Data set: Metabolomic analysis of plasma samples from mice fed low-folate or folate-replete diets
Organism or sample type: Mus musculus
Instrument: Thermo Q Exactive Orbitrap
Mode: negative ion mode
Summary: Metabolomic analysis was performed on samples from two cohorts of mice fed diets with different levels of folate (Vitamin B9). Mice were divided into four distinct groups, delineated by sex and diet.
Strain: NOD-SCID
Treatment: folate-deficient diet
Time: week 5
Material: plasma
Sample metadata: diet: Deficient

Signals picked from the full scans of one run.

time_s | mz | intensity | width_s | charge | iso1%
1081 | 824.730 | 2.0e6 | 22 | 1 | 13
1081 | 771.748 | 5.7e5 | 27 | 1 | 18
1083 | 164.964 | 4.5e5 | 16 | - | -
1084 | 80.012 | 7.4e5 | 13 | - | -
1084 | 791.744 | 5.0e5 | 27 | - | -
1097 | 172.958 | 6.8e5 | 17 | - | -
1098 | 146.987 | 3.6e5 | 16 | - | -
1099 | 416.843 | 3.9e5 | 11 | - | -
1099 | 350.871 | 3.5e5 | 12 | - | -
1100 | 244.906 | 5.9e5 | 19 | 1 | 3
1100 | 310.878 | 4.4e5 | 15 | 1 | 4
1102 | 138.942 | 5.5e5 | 7 | - | -
1102 | 160.950 | 4.7e5 | 6 | - | -
1103 | 204.914 | 9.5e5 | 35 | 1 | 2
1105 | 326.852 | 3.7e5 | 30 | - | -
1108 | 138.942 | 6.9e5 | 15 | - | -
1109 | 166.055 | 1.0e6 | 13 | - | -
1109 | 160.950 | 1.0e6 | 7 | 1 | 3
1109 | 260.880 | 5.0e5 | 28 | - | -
1109 | 342.826 | 3.5e5 | 22 | - | -
1110 | 116.960 | 3.4e6 | 18 | - | -
1110 | 220.888 | 1.1e6 | 21 | 1 | 3
1110 | 72.970 | 1.0e6 | 16 | - | -
1110 | 95.986 | 6.5e5 | 17 | - | -
1110 | 236.862 | 6.4e5 | 13 | 1 | 3
1113 | 276.854 | 3.8e5 | 18 | - | -
1114 | 94.981 | 3.2e6 | 13 | - | -
1115 | 172.958 | 4.4e5 | 6 | - | -
1120 | 100.986 | 4.1e5 | 7 | - | -
1121 | 94.981 | 3.2e6 | 21 | - | -
1139 | 172.958 | 1.8e6 | 19 | - | -
1144 | 172.958 | 2.0e6 | 5 | - | -
1153 | 94.981 | 3.1e6 | 19 | - | -
1156 | 172.958 | 2.4e6 | 15 | - | -
1177 | 94.981 | 3.1e6 | 33 | - | -
1193 | 76.970 | 3.5e5 | 36 | - | -
